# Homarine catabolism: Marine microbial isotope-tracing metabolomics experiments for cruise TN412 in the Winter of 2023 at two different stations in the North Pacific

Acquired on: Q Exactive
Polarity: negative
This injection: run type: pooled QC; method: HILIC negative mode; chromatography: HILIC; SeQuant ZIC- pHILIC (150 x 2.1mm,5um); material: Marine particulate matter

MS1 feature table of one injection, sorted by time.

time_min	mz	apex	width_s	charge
1.82	214.968	1.6e5	5	-
1.82	137.046	6.5e4	15	-
1.82	135.030	6.5e4	15	-
1.82	93.028	6.0e4	6	-
1.82	112.051	5.0e4	10	-
1.83	61.036	9.0e4	13	-
1.83	160.084	5.5e4	8	-
1.83	163.076	5.3e4	10	-
1.85	121.040	2.1e5	13	-
1.85	174.067	7.5e4	20	-
1.85	199.073	6.5e4	13	-
1.85	71.013	5.5e4	16	-
1.85	155.035	5.5e4	14	-
1.86	277.156	5.7e4	12	-
1.88	197.082	8.7e4	10	-
1.88	151.039	7.1e4	20	-
1.88	139.075	7.1e4	5	-
1.88	165.019	5.8e4	11	-
1.89	97.040	1.8e5	6	-
1.89	243.171	1.0e5	11	-
1.89	146.965	5.5e4	22	-
1.91	164.046	9.1e4	14	-
1.91	169.051	6.9e4	12	-
1.91	176.093	5.1e4	6	-
1.91	139.050	4.9e4	20	-
1.92	152.034	5.7e4	7	-
1.94	129.091	4.1e5	6	-
1.94	336.328	8.9e4	101	-
1.94	201.149	7.7e4	6	-
1.94	135.044	7.3e4	6	-
1.94	89.023	5.1e4	110	-
1.95	171.102	1.8e5	17	-
1.95	121.059	7.3e4	32	-
1.95	181.086	7.0e4	7	-
1.95	417.976	5.8e4	6	-
1.95	125.071	5.3e4	25	-
1.97	242.176	2.5e5	9	-
1.97	145.086	1.1e5	9	-
1.98	213.964	1.2e5	6	-
2.00	112.985	1.1e5	5	-
2.03	227.092	1.1e5	16	-
2.03	601.806	5.2e4	13	-
2.04	167.960	5.7e4	54	-
2.04	261.128	5.2e4	5	-
2.06	300.182	1.2e5	12	-
2.06	179.034	8.5e4	7	-
2.10	224.985	1.2e5	6	-
2.10	61.002	1.1e5	7	-
2.10	193.108	1.0e5	7	-
2.12	199.007	1.3e5	5	-
2.12	105.055	9.3e4	6	-
2.12	229.156	8.4e4	9	-
2.13	179.038	1.1e5	5	-
2.13	138.019	1.1e5	8	-
2.15	122.035	1.9e5	7	-
2.15	137.024	1.2e5	5	-
2.15	154.087	8.3e4	24	-
2.15	180.033	6.5e4	4	-
2.16	149.060	4.0e5	5	-
2.16	129.055	8.7e4	14	-
2.18	283.119	1.2e5	9	-
2.19	367.213	6.9e4	17	-
2.21	171.011	4.1e5	5	-
2.21	93.018	1.9e5	5	-
2.21	135.030	6.1e4	28	-
2.21	239.140	5.0e4	23	-
2.22	92.021	3.3e5	5	-
2.22	93.000	1.5e5	5	-
2.22	166.062	7.3e4	15	-
2.22	305.125	6.6e4	6	-
2.22	127.050	5.9e4	37	-
2.22	94.040	5.8e4	19	-
2.22	100.001	5.7e4	4	-
2.22	140.046	5.1e4	11	-
2.24	61.027	8.7e4	32	-
2.24	120.019	6.2e4	12	-
2.24	114.935	5.3e4	9	-
2.24	158.046	4.8e4	6	-
2.25	213.043	9.0e4	5	-
2.25	225.161	8.4e4	4	-
2.27	131.070	3.1e5	4	-
2.27	183.102	1.8e5	5	-
2.27	98.955	1.5e5	8	-
2.27	157.086	1.5e5	6	-
2.27	245.103	1.2e5	4	-
2.29	237.124	4.1e5	12	1
2.29	155.071	2.2e5	4	-
2.29	215.118	1.4e5	4	-
2.29	173.118	1.2e5	4	-
2.29	143.070	1.1e5	4	-
2.29	169.086	7.6e4	4	-
2.29	135.970	5.0e4	17	-
2.29	151.039	4.7e4	18	-
2.30	101.060	4.5e5	5	-
2.30	61.001	2.0e5	6	-
2.30	199.105	9.8e4	5	-
2.30	201.124	8.1e4	3	-
2.30	207.102	8.1e4	5	-
2.30	199.061	7.3e4	8	-
2.30	208.110	7.0e4	14	-
2.30	115.039	5.5e4	9	-
2.32	233.103	9.9e4	5	-
2.33	61.017	3.6e5	10	-
2.38	209.045	1.2e5	9	-
2.41	265.130	1.0e5	8	-
2.49	66.009	4.9e5	4	-
2.49	94.004	6.7e4	6	-
2.49	72.992	6.6e4	11	-
2.49	164.046	4.9e4	18	-
2.50	348.888	6.9e4	8	-
2.52	61.003	1.1e5	9	-
2.52	844.723	5.9e4	16	-
2.54	69.008	1.7e5	7	-
2.54	94.029	1.2e5	8	-
2.54	109.051	5.8e4	9	-
2.54	139.050	5.3e4	40	-
2.58	61.017	3.7e5	11	-
2.60	162.902	5.7e4	6	-
2.60	239.140	5.5e4	11	-
2.63	683.439	6.4e4	26	-
2.63	166.062	5.3e4	9	-
2.64	121.051	5.7e5	5	-
2.64	130.040	5.1e5	5	-
2.64	131.035	5.1e5	4	-
2.64	66.008	4.9e5	4	-
2.64	163.062	4.5e5	5	-
2.64	110.035	4.5e5	4	-
2.64	147.067	4.3e5	4	-
2.64	111.055	3.9e5	5	-
2.64	65.997	3.7e5	4	-
2.64	150.066	3.6e5	5	-
2.64	171.067	3.4e5	4	-
2.64	95.024	3.3e5	4	-
2.64	122.035	3.3e5	5	-
2.64	107.024	2.4e5	5	-
2.64	90.009	2.4e5	5	-
2.64	76.987	2.3e5	4	-
2.64	97.040	2.3e5	4	-
2.64	134.071	2.1e5	5	-
2.64	162.067	2.0e5	5	-
2.64	108.056	2.0e5	5	-
2.64	177.078	1.9e5	4	-
2.64	149.046	1.9e5	5	-
2.64	119.060	1.7e5	5	-
2.64	161.083	1.4e5	4	-
2.64	137.035	1.4e5	5	-
2.64	161.046	1.3e5	3	-
2.64	84.027	1.1e5	3	-
2.64	185.083	1.0e5	6	-
2.64	206.046	1.0e5	65	-
2.64	107.037	1.0e5	5	-
2.64	96.008	9.1e4	24	-
2.64	188.093	7.6e4	9	-
2.64	151.062	7.5e4	4	-
2.64	143.035	6.3e4	5	-
2.64	85.040	6.3e4	40	-
2.64	72.008	6.0e4	67	-
2.64	113.023	5.7e4	16	-
2.64	134.059	5.5e4	12	-
2.64	129.055	5.3e4	14	-
2.66	61.027	6.2e4	12	-
2.74	105.045	5.0e5	10	-
2.74	159.067	2.9e5	13	-
2.74	162.067	2.0e5	9	-
2.74	175.062	1.7e5	6	-
2.74	189.078	1.6e5	6	-
2.74	146.035	1.2e5	10	-
2.74	165.077	1.0e5	23	-
2.74	156.056	6.6e4	9	-
2.74	146.046	6.4e4	7	-
2.74	117.020	6.3e4	10	-
2.74	176.082	5.7e4	9	-
2.74	151.050	5.3e4	14	-
2.74	654.788	5.3e4	8	-
2.75	107.037	7.7e4	7	-
2.75	115.029	6.7e4	7	-
2.75	203.093	5.9e4	15	-
2.75	169.051	5.5e4	10	-
2.75	199.170	5.0e4	15	-
2.75	112.051	5.0e4	12	-
2.80	108.019	1.8e5	12	-
2.80	76.987	1.8e5	8	-
2.80	98.035	7.6e4	19	-
2.80	166.062	5.6e4	14	-
2.80	127.050	5.6e4	29	-
2.80	93.045	5.5e4	18	-
2.83	293.176	5.4e4	55	-
2.85	154.998	5.0e4	8	-
2.86	114.935	5.5e4	19	-
2.88	119.024	1.1e5	8	-
2.88	93.020	9.9e4	7	-
2.88	135.030	8.2e4	17	-
2.88	84.019	8.2e4	18	-
2.88	61.027	7.9e4	18	-
2.88	120.019	7.4e4	22	-
2.88	112.998	5.1e4	10	-
2.89	214.080	1.5e5	58	-
2.91	183.067	9.2e4	7	-
2.91	117.045	7.4e4	9	-
2.91	211.912	7.0e4	14	-
2.91	239.105	6.9e4	10	-
2.91	215.009	6.6e4	58	-
2.92	61.017	3.3e5	9	-
2.92	123.019	5.7e4	29	-
2.94	130.040	5.5e5	17	-
2.94	131.035	5.3e5	8	-
2.94	122.035	3.9e5	8	-
2.94	147.067	3.8e5	18	-
2.94	90.009	3.3e5	8	-
2.94	93.008	2.0e5	12	-
2.94	116.024	1.9e5	11	-
2.94	89.013	1.5e5	8	-
2.94	162.078	1.5e5	4	-
2.94	187.062	1.3e5	8	-
2.94	216.089	1.1e5	7	-
2.94	210.059	1.1e5	16	-
2.94	158.046	9.5e4	8	-
2.94	107.037	9.1e4	19	-
2.94	142.040	8.9e4	9	-
2.94	151.062	8.6e4	10	-
2.94	188.057	7.8e4	30	-
2.94	164.046	7.3e4	11	-
2.94	140.046	6.0e4	18	-
2.94	196.062	5.7e4	15	-
2.94	201.078	5.5e4	13	-
2.95	212.017	4.7e4	30	-
2.97	61.003	1.1e5	4	-
2.97	170.996	6.2e4	17	-
2.98	312.012	9.8e4	109	-
3.02	80.916	6.3e4	73	-
3.03	473.283	5.1e4	76	-
3.03	239.140	5.1e4	18	-
3.03	212.236	5.0e4	25	-
3.05	337.906	5.7e4	13	-
3.06	96.959	7.7e4	16	-
3.08	613.799	4.8e4	8	-
3.09	125.035	1.7e5	22	-
3.11	124.990	5.7e4	14	-
3.12	632.793	9.8e4	10	-
3.12	348.888	5.4e4	17	-
3.14	141.001	1.0e5	31	-
3.18	188.057	5.6e4	6	-
3.21	61.002	1.3e5	7	-
3.24	114.935	7.5e4	15	-
3.26	209.045	5.5e4	17	-
3.26	127.003	5.4e4	18	-
3.26	348.388	4.8e4	14	-
3.31	61.017	2.7e5	7	-
3.31	122.032	8.8e4	31	-
3.37	105.045	4.5e5	14	-
3.37	150.066	3.7e5	10	-
3.37	90.009	2.0e5	9	-
3.37	161.046	9.6e4	10	-
3.37	164.046	5.6e4	22	-
3.37	140.046	5.1e4	10	-
3.37	134.059	4.9e4	18	-
3.37	123.019	4.9e4	16	-
3.38	213.089	7.4e4	9	-
3.38	176.082	4.9e4	13	-
3.43	200.094	9.5e4	20	-
3.43	368.384	5.4e4	17	-
3.44	182.012	1.0e5	27	-
3.46	122.035	4.5e5	4	-
3.46	76.987	2.4e5	5	-
3.46	99.019	2.4e5	10	-
3.46	104.024	1.3e5	7	-
3.46	84.019	1.1e5	9	-
3.46	123.067	9.9e4	12	-
3.46	188.093	8.9e4	9	-
3.46	117.020	8.6e4	5	-
3.46	119.035	7.9e4	8	-
3.46	188.057	7.9e4	14	-
3.46	109.051	7.3e4	16	-
3.46	166.062	6.2e4	21	-
3.46	115.050	5.6e4	20	-
3.46	187.073	5.2e4	21	-
3.46	137.071	5.2e4	18	-
3.46	146.054	5.0e4	16	-
3.46	211.912	4.8e4	17	-
3.46	120.019	4.8e4	27	-
3.46	239.106	4.8e4	33	-
3.49	213.074	1.4e5	6	-
3.52	300.980	4.8e4	6	-
3.53	61.027	6.7e4	28	-
3.53	265.130	5.4e4	15	-
3.67	196.910	1.8e5	10	-
3.67	133.991	7.5e4	16	-
3.67	126.904	6.3e4	15	-
3.67	101.980	5.1e4	13	-
3.69	61.027	6.0e4	10	-
3.73	214.081	1.2e5	13	-
3.73	199.170	6.0e4	17	-
3.75	164.964	5.4e4	15	-
3.76	170.996	5.3e4	112	-
3.81	118.040	4.4e5	8	-
3.81	177.078	2.7e5	10	-
3.81	99.019	2.0e5	20	-
3.81	69.008	2.0e5	5	-
3.81	93.008	2.0e5	15	-
3.81	198.078	2.0e5	5	-
3.81	116.024	1.8e5	7	-
3.81	84.019	1.3e5	5	-
3.81	174.078	1.3e5	14	-
3.81	84.044	1.3e5	19	-
3.81	119.024	1.2e5	5	-
3.81	213.089	1.2e5	7	-
3.81	191.093	1.1e5	10	-
3.81	137.046	1.1e5	16	-
3.81	210.078	1.0e5	17	-
3.81	95.060	9.2e4	16	-
3.81	79.029	8.8e4	5	-
3.81	183.067	8.6e4	13	-
3.81	150.030	8.2e4	15	-
3.81	140.046	8.2e4	10	-
3.81	146.046	7.3e4	8	-
3.81	200.057	7.1e4	13	-
3.81	132.039	5.7e4	9	-
3.81	218.105	5.3e4	5	-
3.81	184.007	5.1e4	11	-
3.83	95.024	4.6e5	10	-
3.83	124.051	4.2e5	5	-
3.83	157.051	4.1e5	15	-
3.83	121.040	2.6e5	10	-
3.83	135.067	2.6e5	10	-
3.83	97.040	2.1e5	10	-
3.83	149.046	2.1e5	5	-
3.83	162.078	1.7e5	10	-
3.83	161.046	1.6e5	6	-
3.83	146.035	1.4e5	13	-
3.83	187.062	1.4e5	5	-
3.83	104.024	1.3e5	5	-
3.83	133.040	1.3e5	10	-
3.83	165.077	1.3e5	10	-
3.83	160.062	1.3e5	4	-
3.83	173.046	1.3e5	12	-
3.83	200.094	1.2e5	11	-
3.83	94.029	1.2e5	10	-
3.83	133.059	1.0e5	13	-
3.83	199.073	9.3e4	4	-
3.83	138.030	8.2e4	14	-
3.83	135.030	8.1e4	4	-
3.83	188.057	7.9e4	6	-
3.83	203.093	7.8e4	15	-
3.83	169.051	7.4e4	6	-
3.83	187.073	7.3e4	13	-
3.83	201.089	6.9e4	10	-
3.83	147.030	6.8e4	11	-
3.83	134.059	6.6e4	12	-
3.83	193.073	6.0e4	11	-
3.83	239.106	5.4e4	12	-
3.83	237.089	5.1e4	11	-
3.83	99.055	4.8e4	28	-
3.84	112.051	8.7e4	10	-
3.87	129.055	5.5e4	114	-
3.89	134.035	5.5e5	13	-
3.89	147.067	4.8e5	15	-
3.89	65.997	4.7e5	19	-
3.89	107.024	4.2e5	11	-
3.89	186.078	3.9e5	10	-
3.89	108.019	3.5e5	5	-
3.89	67.029	3.3e5	5	-
3.89	90.009	3.0e5	11	-
3.89	134.071	2.8e5	10	-
3.89	144.056	2.6e5	15	-
3.89	76.987	2.5e5	5	-
3.89	173.083	2.2e5	13	-
3.89	98.035	2.0e5	4	-
3.89	89.013	1.6e5	15	-
3.89	160.051	1.5e5	9	-
3.89	202.073	1.4e5	14	-
3.89	114.019	1.4e5	27	-
3.89	123.067	1.3e5	9	-
3.89	113.035	1.2e5	10	-
3.89	117.020	1.2e5	7	-
3.89	148.062	1.2e5	6	-
3.89	94.004	1.2e5	10	-
3.89	152.046	1.2e5	10	-
3.89	204.089	1.1e5	10	-
3.89	84.027	1.1e5	15	-
3.89	96.008	1.1e5	16	-
3.89	134.046	1.0e5	14	-
3.89	143.035	9.6e4	6	-
3.89	166.061	8.9e4	15	-
3.89	228.089	8.7e4	13	-
3.89	120.019	8.5e4	14	-
3.89	115.050	8.2e4	8	-
3.89	85.040	8.1e4	11	-
3.89	243.100	7.7e4	6	-
3.89	146.054	7.4e4	17	-
3.89	72.008	7.4e4	24	-
3.89	229.084	7.2e4	18	-
3.89	179.057	7.0e4	11	-
3.89	149.082	6.8e4	15	-
3.89	123.030	6.7e4	8	-
3.89	96.044	6.6e4	7	-
3.89	137.071	6.5e4	6	-
3.89	178.061	6.4e4	33	-
3.89	205.073	6.2e4	16	-
3.89	176.057	5.9e4	24	-
3.89	230.105	5.7e4	21	-
